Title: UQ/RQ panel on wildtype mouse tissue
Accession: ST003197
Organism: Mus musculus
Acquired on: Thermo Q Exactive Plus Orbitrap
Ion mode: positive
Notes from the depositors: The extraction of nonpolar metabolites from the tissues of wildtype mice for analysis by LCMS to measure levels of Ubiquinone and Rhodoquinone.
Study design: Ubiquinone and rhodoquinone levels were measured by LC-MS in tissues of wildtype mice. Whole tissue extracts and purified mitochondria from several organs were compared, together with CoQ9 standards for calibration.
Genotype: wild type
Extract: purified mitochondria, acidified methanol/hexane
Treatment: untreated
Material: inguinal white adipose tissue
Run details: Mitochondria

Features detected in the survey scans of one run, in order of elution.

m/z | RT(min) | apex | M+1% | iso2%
892.7 | 8.87 | 2.8e4 | - | -
702.5 | 8.87 | 1.7e4 | - | -
716.6 | 8.87 | 2.1e4 | - | -
697.7 | 8.87 | 2.0e4 | - | -
601.5 | 8.87 | 1.9e4 | - | -
641.4 | 8.88 | 6.1e4 | - | -
680.5 | 8.88 | 1.2e5 | - | -
603.5 | 8.88 | 8.4e4 | - | -
669.6 | 8.88 | 2.3e4 | - | -
628.5 | 8.88 | 3.3e4 | 43 | -
628.5 | 8.89 | 3.9e4 | 37 | -
638.6 | 8.89 | 2.9e4 | - | -
688.5 | 8.89 | 2.7e4 | - | -
766.5 | 8.90 | 2.9e4 | - | -
640.6 | 8.90 | 2.7e4 | - | -
716.5 | 8.90 | 2.2e4 | - | -
632.6 | 8.90 | 1.7e4 | 57 | -
641.4 | 8.90 | 5.9e4 | - | -
613.6 | 8.90 | 2.4e4 | - | -
603.5 | 8.90 | 1.1e5 | 38 | -
867.7 | 8.90 | 5.7e4 | - | -
892.7 | 8.90 | 2.5e4 | - | -
865.7 | 8.90 | 2.2e4 | - | -
915.7 | 8.90 | 2.2e4 | - | -
943.7 | 8.90 | 2.1e4 | 66 | -
881.6 | 8.90 | 2.1e4 | - | -
641.4 | 8.90 | 6.6e4 | - | -
638.6 | 8.90 | 1.8e4 | - | -
610.6 | 8.91 | 4.8e4 | 40 | -
600.5 | 8.91 | 2.3e4 | - | -
680.5 | 8.92 | 1.1e5 | - | -
688.5 | 8.92 | 2.6e4 | - | -
612.6 | 8.92 | 6.2e4 | 46 | -
603.5 | 8.92 | 9.7e4 | 42 | -
641.4 | 8.92 | 6.1e4 | - | -
632.6 | 8.92 | 1.7e4 | - | -
702.5 | 8.93 | 1.7e4 | 60 | -
668.6 | 8.93 | 4.9e4 | - | -
641.4 | 8.93 | 4.7e4 | - | -
644.5 | 8.93 | 4.0e4 | - | -
610.6 | 8.93 | 5.0e4 | 42 | -
672.5 | 8.93 | 3.4e4 | - | -
612.6 | 8.93 | 4.9e4 | - | -
628.5 | 8.93 | 4.0e4 | - | -
716.6 | 8.93 | 2.0e4 | - | -
702.5 | 8.94 | 1.6e4 | - | -
603.5 | 8.94 | 9.2e4 | - | -
611.7 | 8.94 | 2.2e4 | - | -
612.6 | 8.95 | 6.4e4 | - | -
638.6 | 8.95 | 2.3e4 | - | -
630.6 | 8.95 | 2.1e4 | - | -
697.7 | 8.95 | 1.6e4 | - | -
680.5 | 8.96 | 1.2e5 | 53 | -
640.6 | 8.96 | 2.4e4 | 46 | -
641.4 | 8.96 | 6.0e4 | - | -
668.6 | 8.96 | 5.3e4 | - | -
744.6 | 8.96 | 1.5e4 | 64 | -
716.6 | 8.97 | 1.8e4 | - | -
621.4 | 8.97 | 2.7e4 | - | -
600.5 | 8.97 | 3.5e4 | 41 | -
640.6 | 8.97 | 2.4e4 | - | -
603.5 | 8.98 | 1.1e5 | 37 | -
628.5 | 8.98 | 3.9e4 | - | -
644.5 | 8.98 | 3.4e4 | - | -
766.5 | 8.98 | 3.1e4 | - | -
938.7 | 8.98 | 2.1e4 | - | -
943.7 | 8.98 | 1.8e4 | - | -
775.6 | 8.98 | 1.5e4 | - | -
634.5 | 8.98 | 6.5e4 | - | -
612.6 | 8.98 | 5.2e4 | - | -
638.6 | 8.98 | 3.1e4 | 30 | -
716.5 | 8.98 | 2.3e4 | - | -
702.5 | 8.98 | 2.0e4 | - | -
697.7 | 8.98 | 1.9e4 | - | -
659.5 | 8.98 | 1.5e4 | - | -
672.5 | 8.98 | 3.0e4 | - | -
700.6 | 8.98 | 1.6e4 | - | -
744.6 | 8.98 | 1.5e4 | - | -
610.6 | 8.98 | 4.8e4 | - | -
632.6 | 8.99 | 1.6e4 | - | -
612.6 | 8.99 | 6.1e4 | - | -
641.4 | 8.99 | 5.8e4 | - | -
604.5 | 8.99 | 4.5e4 | - | -
616.6 | 8.99 | 4.7e4 | - | -
696.6 | 8.99 | 3.6e4 | - | -
688.5 | 8.99 | 2.6e4 | - | -
669.6 | 8.99 | 2.2e4 | 40 | -
700.5 | 8.99 | 1.7e4 | - | -
641.4 | 8.99 | 6.6e4 | - | -
673.5 | 8.99 | 1.7e4 | - | -
640.6 | 9.00 | 2.5e4 | - | -
603.5 | 9.00 | 1.0e5 | - | -
610.6 | 9.00 | 5.2e4 | 41 | -
686.4 | 9.00 | 3.2e4 | 29 | -
899.8 | 9.00 | 2.2e4 | - | -
744.6 | 9.00 | 1.6e4 | - | -
641.4 | 9.01 | 4.2e4 | 10 | -
628.5 | 9.01 | 3.6e4 | 39 | -
643.5 | 9.01 | 1.5e4 | - | -
668.6 | 9.02 | 5.1e4 | - | -
766.5 | 9.02 | 3.3e4 | - | -
640.6 | 9.02 | 2.9e4 | - | -
660.5 | 9.02 | 2.3e4 | - | -
603.5 | 9.02 | 1.0e5 | - | -
641.4 | 9.02 | 6.2e4 | - | -
688.5 | 9.02 | 3.0e4 | - | -
943.7 | 9.02 | 2.2e4 | - | -
612.6 | 9.02 | 6.0e4 | 46 | -
704.5 | 9.03 | 1.8e4 | - | -
610.6 | 9.03 | 4.5e4 | - | -
702.4 | 9.03 | 2.0e4 | - | -
613.6 | 9.04 | 1.5e4 | - | -
688.5 | 9.04 | 2.7e4 | - | -
611.6 | 9.04 | 2.2e4 | - | -
680.5 | 9.04 | 1.2e5 | - | -
669.6 | 9.04 | 2.2e4 | 25 | 26
716.6 | 9.04 | 2.1e4 | - | -
638.6 | 9.04 | 2.0e4 | - | -
702.5 | 9.04 | 1.9e4 | 59 | -
610.6 | 9.05 | 4.4e4 | - | -
716.6 | 9.05 | 2.1e4 | - | -
668.6 | 9.05 | 4.9e4 | - | -
638.6 | 9.05 | 2.4e4 | - | -
613.6 | 9.05 | 1.8e4 | - | -
644.5 | 9.06 | 3.9e4 | - | -
603.5 | 9.06 | 8.7e4 | 37 | -
610.6 | 9.06 | 4.3e4 | - | -
641.4 | 9.07 | 4.2e4 | - | -
640.6 | 9.07 | 2.6e4 | - | -
603.5 | 9.07 | 1.1e5 | - | -
615.6 | 9.07 | 8.5e4 | - | -
641.4 | 9.07 | 5.6e4 | - | -
686.4 | 9.07 | 3.3e4 | - | -
788.9 | 9.07 | 2.3e4 | - | -
669.6 | 9.07 | 1.9e4 | - | -
612.6 | 9.07 | 5.3e4 | - | -
610.6 | 9.07 | 4.8e4 | - | -
696.7 | 9.07 | 3.5e4 | - | -
672.5 | 9.07 | 3.1e4 | - | -
600.5 | 9.07 | 2.6e4 | - | -
632.6 | 9.07 | 1.7e4 | - | -
638.6 | 9.08 | 2.1e4 | - | -
641.4 | 9.09 | 5.9e4 | - | -
612.6 | 9.09 | 5.1e4 | 52 | -
610.6 | 9.09 | 4.7e4 | - | -
716.5 | 9.09 | 2.0e4 | - | -
892.7 | 9.09 | 2.7e4 | - | -
601.5 | 9.09 | 1.7e4 | - | -
611.6 | 9.09 | 2.6e4 | - | -
616.6 | 9.10 | 4.4e4 | - | -
669.6 | 9.10 | 2.2e4 | - | -
865.7 | 9.10 | 2.4e4 | - | -
702.5 | 9.10 | 1.7e4 | - | -
612.6 | 9.10 | 6.3e4 | - | -
610.6 | 9.10 | 4.5e4 | 12 | -
632.6 | 9.10 | 1.7e4 | - | -
641.4 | 9.11 | 6.4e4 | - | -
604.5 | 9.11 | 5.1e4 | - | -
638.6 | 9.11 | 2.6e4 | - | -
630.6 | 9.11 | 2.2e4 | - | -
945.7 | 9.11 | 1.9e4 | - | -
688.5 | 9.11 | 2.2e4 | - | -
600.5 | 9.11 | 2.4e4 | - | -
628.5 | 9.12 | 3.8e4 | - | -
702.4 | 9.12 | 1.8e4 | - | -
680.5 | 9.12 | 1.2e5 | 47 | -
603.5 | 9.12 | 1.2e5 | - | -
620.4 | 9.12 | 7.8e4 | 42 | -
685.4 | 9.12 | 7.6e4 | - | -
641.4 | 9.12 | 6.6e4 | - | -
909.7 | 9.12 | 5.7e4 | 59 | -
922.7 | 9.12 | 5.4e4 | - | -
668.6 | 9.12 | 5.1e4 | 43 | -
644.5 | 9.12 | 4.1e4 | - | -
631.6 | 9.12 | 3.1e4 | - | -
884.7 | 9.12 | 2.8e4 | - | -
640.6 | 9.12 | 2.5e4 | - | -
716.6 | 9.12 | 2.2e4 | - | -
908.7 | 9.12 | 2.0e4 | - | -
615.6 | 9.12 | 9.5e4 | 45 | -
696.7 | 9.12 | 3.4e4 | - | -
688.5 | 9.12 | 2.8e4 | - | -
613.6 | 9.12 | 2.5e4 | - | -
610.6 | 9.13 | 5.7e4 | - | -
604.5 | 9.13 | 4.0e4 | - | -
669.6 | 9.13 | 1.8e4 | - | -
641.4 | 9.13 | 4.4e4 | - | -
688.5 | 9.13 | 2.8e4 | - | -
628.5 | 9.14 | 3.2e4 | - | -
697.7 | 9.14 | 1.9e4 | - | -
702.5 | 9.14 | 1.8e4 | - | -
700.6 | 9.14 | 1.5e4 | - | -
704.5 | 9.15 | 1.7e4 | - | -
612.6 | 9.15 | 5.2e4 | - | -
628.5 | 9.15 | 3.9e4 | 38 | -
669.6 | 9.15 | 2.0e4 | - | -
603.5 | 9.15 | 9.4e4 | - | -
631.6 | 9.15 | 2.8e4 | - | -
611.7 | 9.15 | 2.0e4 | 26 | -
697.7 | 9.15 | 1.7e4 | - | -
